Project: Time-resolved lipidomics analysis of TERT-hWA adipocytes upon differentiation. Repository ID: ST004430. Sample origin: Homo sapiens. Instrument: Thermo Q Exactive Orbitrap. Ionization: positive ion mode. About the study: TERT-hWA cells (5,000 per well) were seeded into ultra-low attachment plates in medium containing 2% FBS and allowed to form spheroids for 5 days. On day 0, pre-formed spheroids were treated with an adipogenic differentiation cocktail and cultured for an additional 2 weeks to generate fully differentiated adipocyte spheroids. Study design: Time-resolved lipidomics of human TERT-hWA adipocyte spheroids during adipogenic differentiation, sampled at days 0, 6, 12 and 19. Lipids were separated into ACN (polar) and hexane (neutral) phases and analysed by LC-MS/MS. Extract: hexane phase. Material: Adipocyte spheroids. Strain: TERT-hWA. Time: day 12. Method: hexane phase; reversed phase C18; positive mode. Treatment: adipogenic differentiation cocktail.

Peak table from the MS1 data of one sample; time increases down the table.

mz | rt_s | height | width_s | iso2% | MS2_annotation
899.7473 | 1357 | 8.0e5 | 16 | 25 |
436.3428 | 1360 | 4.3e5 | 259 | - | C26H46NO4+
362.9266 | 1362 | 1.2e6 | 368 | - |
852.8022 | 1371 | 7.2e6 | 16 | 18 |
857.7577 | 1371 | 2.2e6 | 16 | 18 |
873.7322 | 1373 | 4.4e5 | 16 | 23 |
958.8813 | 1376 | 2.3e6 | 22 | 25 | TG 58:3, C61H112O6 [M+NH4]+
963.8367 | 1376 | 7.7e5 | 19 | 25 | C61H112NaO6+
932.8658 | 1387 | 3.5e6 | 22 | 22 | TG 56:2, C59H110O6 [M+NH4]+
937.8213 | 1387 | 1.1e6 | 25 | 21 | C59H110O6 [M+Na]+
906.8505 | 1412 | 1.5e6 | 22 | 22 | TG 54:1, C57H108O6 [M+NH4]+
911.8057 | 1412 | 5.1e5 | 22 | 21 |
986.9130 | 1428 | 9.8e5 | 19 | 27 | TG 60:3, C63H116O6 [M+NH4]+
880.8341 | 1431 | 5.8e5 | 19 | 20 | TG 52:0, C55H106O6 [M+NH4]+
960.8972 | 1439 | 2.1e6 | 22 | 23 | TG 58:2, C61H114O6 [M+NH4]+
965.8525 | 1439 | 6.9e5 | 22 | 27 | C61H114O6 [M+Na]+
934.8814 | 1463 | 1.0e6 | 19 | 23 | TG 56:1, C59H112O6 [M+NH4]+
988.9283 | 1498 | 4.5e5 | 27 | 28 | TG 60:2, C63H118O6 [M+NH4]+
962.9126 | 1514 | 5.5e5 | 19 | 33 | TG 58:1, C61H116O6 [M+NH4]+
548.5048 | 1623 | 4.9e6 | 621 | - |
419.3163 | 1626 | 6.9e5 | 640 | - | C26H43O4+
492.4057 | 1628 | 5.0e5 | 654 | - | C30H54NO4+
313.1437 | 1631 | 2.4e6 | 715 | - |
351.5781 | 1631 | 5.8e5 | 288 | - |
271.1461 | 1631 | 4.8e5 | 664 | - |
286.9586 | 1634 | 1.1e6 | 542 | - |
327.0784 | 1634 | 9.2e5 | 712 | - |
369.1255 | 1634 | 5.1e5 | 675 | - |
279.1595 | 1636 | 6.2e6 | 712 | - | C16H23O4+
329.0054 | 1636 | 2.0e6 | 717 | - |
351.2436 | 1639 | 8.1e5 | 285 | - |
526.3624 | 1639 | 7.3e5 | 355 | - |
327.0084 | 1641 | 2.1e6 | 715 | - |
304.2486 | 1641 | 8.4e5 | 656 | - | C16H34NO4+
384.7725 | 1641 | 5.3e5 | 932 | - |
545.3400 | 1641 | 4.5e5 | 876 | - |
277.1286 | 1652 | 4.3e5 | 731 | - | C12H21O7+
259.1908 | 1655 | 5.1e5 | 670 | - |
313.1929 | 1660 | 5.9e5 | 715 | - |
371.3161 | 1668 | 6.6e5 | 712 | - | C22H43O4+
